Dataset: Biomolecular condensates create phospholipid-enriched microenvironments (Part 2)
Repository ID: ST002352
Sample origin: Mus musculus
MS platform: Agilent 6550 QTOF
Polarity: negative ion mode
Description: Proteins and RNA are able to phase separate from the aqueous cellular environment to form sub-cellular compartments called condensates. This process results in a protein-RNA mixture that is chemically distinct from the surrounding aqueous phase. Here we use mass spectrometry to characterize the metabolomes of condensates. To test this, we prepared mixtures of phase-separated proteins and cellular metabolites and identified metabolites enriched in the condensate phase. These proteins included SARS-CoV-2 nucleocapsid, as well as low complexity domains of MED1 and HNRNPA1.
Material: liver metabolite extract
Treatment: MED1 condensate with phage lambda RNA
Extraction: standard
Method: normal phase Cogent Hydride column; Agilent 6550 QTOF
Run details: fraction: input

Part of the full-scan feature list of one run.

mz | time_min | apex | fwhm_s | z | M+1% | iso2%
527.010 | 2.25 | 1.3e4 | 40 | - | - | -
256.998 | 2.25 | 1.3e4 | 18 | - | - | -
298.010 | 2.25 | 1.2e4 | 8 | - | - | -
452.012 | 2.25 | 1.1e4 | 30 | - | - | -
173.052 | 2.25 | 1.1e4 | 12 | - | - | -
432.015 | 2.25 | 1.1e4 | 11 | - | - | -
246.997 | 2.25 | 1.1e4 | 12 | - | - | -
498.022 | 2.25 | 1.1e4 | 5 | - | - | -
254.989 | 2.26 | 3.7e4 | 26 | - | - | -
294.987 | 2.26 | 3.6e4 | 125 | - | - | -
306.050 | 2.26 | 2.3e4 | 10 | - | - | -
515.014 | 2.26 | 1.6e4 | 47 | - | - | -
413.008 | 2.26 | 1.4e4 | 62 | - | - | -
350.010 | 2.26 | 1.3e4 | 34 | - | - | -
366.014 | 2.26 | 1.3e4 | 26 | - | - | -
771.029 | 2.26 | 1.1e4 | 9 | - | - | -
317.044 | 2.28 | 2.4e4 | 24 | - | - | -
579.018 | 2.28 | 1.3e4 | 36 | - | - | -
368.008 | 2.28 | 1.1e4 | 17 | - | - | -
444.011 | 2.28 | 1.0e4 | 4 | - | - | -
235.923 | 2.29 | 1.5e4 | 10 | - | - | -
332.676 | 2.29 | 1.3e4 | 7 | - | - | -
303.083 | 2.29 | 1.3e4 | 5 | - | - | -
332.015 | 2.29 | 1.2e4 | 8 | - | - | -
110.025 | 2.29 | 1.2e4 | 4 | - | - | -
111.019 | 2.31 | 4.1e4 | 15 | - | - | -
303.028 | 2.31 | 3.9e4 | 14 | - | - | -
182.031 | 2.31 | 3.4e4 | 29 | - | - | -
370.115 | 2.31 | 2.5e4 | 11 | - | - | -
300.014 | 2.31 | 1.6e4 | 33 | - | - | -
173.958 | 2.31 | 1.4e4 | 12 | - | - | -
241.574 | 2.31 | 1.4e4 | 19 | - | - | -
334.062 | 2.31 | 1.3e4 | 20 | - | - | -
320.005 | 2.31 | 1.3e4 | 36 | - | - | -
332.012 | 2.31 | 1.3e4 | 29 | - | - | -
343.003 | 2.33 | 3.1e4 | 122 | - | - | -
401.106 | 2.33 | 3.0e4 | 10 | - | - | -
458.999 | 2.33 | 2.4e4 | 81 | - | - | -
379.252 | 2.33 | 1.9e4 | 15 | - | - | -
213.055 | 2.33 | 1.8e4 | 11 | - | - | -
256.236 | 2.33 | 1.8e4 | 19 | - | - | -
330.004 | 2.33 | 1.8e4 | 64 | - | - | -
193.013 | 2.33 | 1.8e4 | 7 | - | - | -
384.013 | 2.33 | 1.4e4 | 40 | - | - | -
659.046 | 2.33 | 1.4e4 | 20 | - | - | -
338.009 | 2.33 | 1.4e4 | 31 | - | - | -
424.012 | 2.33 | 1.3e4 | 37 | - | - | -
289.269 | 2.33 | 1.3e4 | 5 | - | - | -
283.001 | 2.33 | 1.3e4 | 15 | - | - | -
448.018 | 2.33 | 1.2e4 | 22 | - | - | -
370.009 | 2.33 | 1.2e4 | 16 | - | - | -
425.011 | 2.35 | 1.9e4 | 43 | - | - | -
289.000 | 2.35 | 1.8e4 | 39 | - | - | -
406.020 | 2.35 | 1.6e4 | 45 | - | - | -
270.003 | 2.35 | 1.5e4 | 40 | - | - | -
272.001 | 2.35 | 1.4e4 | 36 | - | - | -
313.004 | 2.36 | 1.6e4 | 38 | - | - | -
97.004 | 2.36 | 1.5e4 | 9 | - | - | -
477.005 | 2.36 | 1.4e4 | 41 | - | - | -
543.138 | 2.36 | 1.3e4 | 9 | - | - | -
41.997 | 2.38 | 4.5e4 | 17 | - | - | -
184.007 | 2.38 | 2.7e4 | 15 | - | - | -
114.031 | 2.38 | 2.4e4 | 13 | - | - | -
238.979 | 2.38 | 2.1e4 | 9 | - | - | -
197.014 | 2.38 | 1.7e4 | 18 | - | - | -
341.004 | 2.39 | 4.1e4 | 202 | - | - | -
135.972 | 2.39 | 1.7e4 | 50 | - | - | -
337.004 | 2.39 | 1.6e4 | 41 | - | - | -
334.015 | 2.39 | 1.4e4 | 38 | - | - | -
202.108 | 2.39 | 1.3e4 | 10 | - | - | -
590.151 | 2.41 | 3.5e4 | 13 | - | - | -
439.009 | 2.41 | 1.4e4 | 41 | - | - | -
154.018 | 2.43 | 2.6e4 | 20 | - | - | -
548.024 | 2.43 | 2.2e4 | 29 | - | - | -
138.001 | 2.43 | 1.4e4 | 6 | - | - | -
317.040 | 2.44 | 3.9e4 | 22 | - | - | -
114.934 | 2.44 | 3.3e4 | 117 | - | - | -
252.015 | 2.44 | 3.2e4 | 109 | - | - | -
370.997 | 2.44 | 1.7e4 | 54 | - | - | -
307.102 | 2.44 | 1.4e4 | 17 | - | - | -
405.020 | 2.46 | 4.4e4 | 60 | - | - | -
473.028 | 2.46 | 4.3e4 | 15 | - | - | -
255.938 | 2.46 | 2.0e4 | 14 | - | - | -
491.041 | 2.46 | 1.5e4 | 7 | - | - | -
373.008 | 2.48 | 2.3e4 | 109 | - | - | -
474.022 | 2.48 | 1.6e4 | 44 | - | - | -
192.991 | 2.49 | 3.8e4 | 133 | - | - | -
311.169 | 2.49 | 2.3e4 | 80 | - | - | -
285.998 | 2.49 | 1.6e4 | 32 | - | - | -
124.008 | 2.51 | 4.3e4 | 20 | - | - | -
196.905 | 2.51 | 2.3e4 | 46 | - | - | -
242.990 | 2.53 | 2.7e4 | 75 | - | - | -
108.487 | 2.53 | 2.5e4 | 21 | - | - | -
268.994 | 2.53 | 2.1e4 | 91 | - | - | -
272.046 | 2.53 | 1.8e4 | 25 | - | - | -
192.912 | 2.53 | 1.7e4 | 34 | - | - | -
250.953 | 2.54 | 3.9e4 | 16 | - | - | -
258.922 | 2.54 | 2.0e4 | 20 | - | - | -
94.981 | 2.56 | 4.1e4 | 32 | - | - | -
336.899 | 2.58 | 4.1e4 | 23 | - | - | -
39.004 | 2.58 | 4.0e4 | 127 | - | - | -
349.005 | 2.59 | 1.9e4 | 80 | - | - | -
119.035 | 2.59 | 1.5e4 | 6 | - | - | -
267.008 | 2.61 | 1.9e4 | 6 | - | - | -
178.050 | 2.61 | 1.9e4 | 11 | - | - | -
394.996 | 2.61 | 1.8e4 | 16 | - | - | -
346.001 | 2.63 | 4.2e4 | 195 | - | - | -
333.033 | 2.63 | 3.4e4 | 21 | - | - | -
228.161 | 2.63 | 2.3e4 | 32 | - | - | -
386.020 | 2.63 | 1.6e4 | 5 | - | - | -
339.007 | 2.63 | 1.6e4 | 57 | - | - | -
132.924 | 2.64 | 4.5e4 | 117 | - | - | -
379.252 | 2.64 | 2.7e4 | 18 | - | - | -
325.181 | 2.64 | 2.4e4 | 97 | - | - | -
369.007 | 2.64 | 2.4e4 | 77 | - | - | -
503.268 | 2.66 | 3.5e4 | 18 | - | - | -
330.042 | 2.66 | 3.0e4 | 42 | - | - | -
351.221 | 2.66 | 2.7e4 | 22 | - | - | -
254.993 | 2.66 | 2.3e4 | 16 | - | - | -
143.108 | 2.66 | 1.9e4 | 8 | - | - | -
159.066 | 2.66 | 1.9e4 | 11 | - | - | -
272.000 | 2.66 | 1.8e4 | 8 | - | - | -
352.858 | 2.66 | 1.8e4 | 7 | - | - | -
352.009 | 2.66 | 1.6e4 | 5 | - | - | -
219.489 | 2.68 | 4.2e4 | 20 | - | - | -
503.008 | 2.68 | 2.2e4 | 73 | - | - | -
227.202 | 2.68 | 2.2e4 | 10 | - | - | -
157.124 | 2.68 | 2.2e4 | 8 | - | - | -
295.890 | 2.68 | 2.1e4 | 8 | - | - | -
202.106 | 2.68 | 2.0e4 | 13 | - | - | -
241.217 | 2.68 | 1.9e4 | 7 | - | - | -
430.835 | 2.68 | 1.6e4 | 4 | - | - | -
185.155 | 2.68 | 1.5e4 | 6 | - | - | -
235.923 | 2.69 | 3.1e4 | 19 | - | - | -
331.026 | 2.69 | 2.7e4 | 14 | - | - | -
171.139 | 2.69 | 2.6e4 | 10 | - | - | -
131.035 | 2.69 | 2.6e4 | 41 | - | - | -
143.082 | 2.69 | 2.4e4 | 13 | - | - | -
334.062 | 2.69 | 2.1e4 | 46 | - | - | -
290.018 | 2.69 | 2.1e4 | 18 | - | - | -
289.270 | 2.69 | 2.0e4 | 11 | - | - | -
213.186 | 2.69 | 1.9e4 | 5 | - | - | -
215.067 | 2.69 | 1.8e4 | 35 | - | - | -
199.171 | 2.69 | 1.7e4 | 7 | - | - | -
190.996 | 2.69 | 1.7e4 | 8 | - | - | -
399.009 | 2.69 | 1.6e4 | 22 | - | - | -
151.061 | 2.71 | 4.2e4 | 11 | - | - | -
332.174 | 2.71 | 3.9e4 | 21 | 2 | 48 | -
158.106 | 2.71 | 3.3e4 | 19 | - | - | -
127.016 | 2.71 | 3.2e4 | 13 | - | - | -
88.004 | 2.71 | 2.4e4 | 38 | - | - | -
123.545 | 2.71 | 2.2e4 | 15 | - | - | -
132.997 | 2.71 | 2.1e4 | 6 | - | - | -
118.928 | 2.71 | 2.1e4 | 55 | - | - | -
269.249 | 2.71 | 1.9e4 | 9 | - | - | -
463.188 | 2.73 | 2.9e4 | 18 | - | - | -
182.997 | 2.73 | 2.1e4 | 25 | - | - | -
167.021 | 2.74 | 1.8e4 | 14 | - | - | -
274.995 | 2.74 | 1.6e4 | 11 | - | - | -
96.961 | 2.76 | 2.2e4 | 31 | - | - | -
481.131 | 2.77 | 2.1e4 | 22 | - | - | -
481.020 | 2.77 | 1.5e4 | 17 | - | - | -
141.981 | 2.79 | 1.5e4 | 7 | - | - | -
165.040 | 2.81 | 3.1e4 | 20 | - | - | -
113.025 | 2.81 | 2.3e4 | 12 | - | - | -
290.015 | 2.81 | 2.1e4 | 8 | - | - | -
375.006 | 2.81 | 1.8e4 | 14 | - | - | -
339.010 | 2.81 | 1.6e4 | 15 | - | - | -
140.985 | 2.81 | 1.5e4 | 14 | - | - | -
272.956 | 2.83 | 1.8e4 | 5 | - | - | -
213.001 | 2.83 | 1.5e4 | 18 | - | - | -
489.119 | 2.83 | 1.5e4 | 10 | - | - | -
352.010 | 2.83 | 1.5e4 | 15 | - | - | -
71.014 | 2.84 | 3.2e4 | 20 | - | - | -
234.994 | 2.84 | 3.1e4 | 40 | - | - | -
238.019 | 2.86 | 2.5e4 | 18 | - | - | -
470.026 | 2.86 | 2.1e4 | 17 | - | - | -
333.040 | 2.86 | 1.8e4 | 6 | - | - | -
419.009 | 2.86 | 1.5e4 | 14 | - | - | -
517.011 | 2.86 | 1.4e4 | 11 | - | - | -
236.002 | 2.86 | 1.3e4 | 14 | - | - | -
499.011 | 2.86 | 1.3e4 | 11 | - | - | -
176.999 | 2.89 | 2.8e4 | 100 | - | - | -
437.015 | 2.89 | 2.3e4 | 21 | - | - | -
426.996 | 2.89 | 1.6e4 | 19 | - | - | -
491.005 | 2.89 | 1.5e4 | 23 | - | - | -
645.086 | 2.89 | 1.5e4 | 13 | - | - | -
394.997 | 2.89 | 1.4e4 | 5 | - | - | -
189.058 | 2.91 | 3.8e4 | 20 | - | - | -
358.040 | 2.91 | 2.3e4 | 11 | - | - | -
127.001 | 2.91 | 2.2e4 | 43 | - | - | -
417.011 | 2.91 | 1.8e4 | 14 | - | - | -
360.033 | 2.91 | 1.6e4 | 7 | - | - | -
264.998 | 2.91 | 1.4e4 | 7 | - | - | -
254.996 | 2.92 | 1.8e4 | 10 | - | - | -
505.070 | 2.92 | 1.5e4 | 6 | - | - | -
126.905 | 2.96 | 1.8e4 | 23 | - | - | -
485.006 | 2.96 | 1.4e4 | 9 | - | - | -
99.926 | 2.96 | 1.3e4 | 5 | - | - | -
319.001 | 2.96 | 1.3e4 | 5 | - | - | -
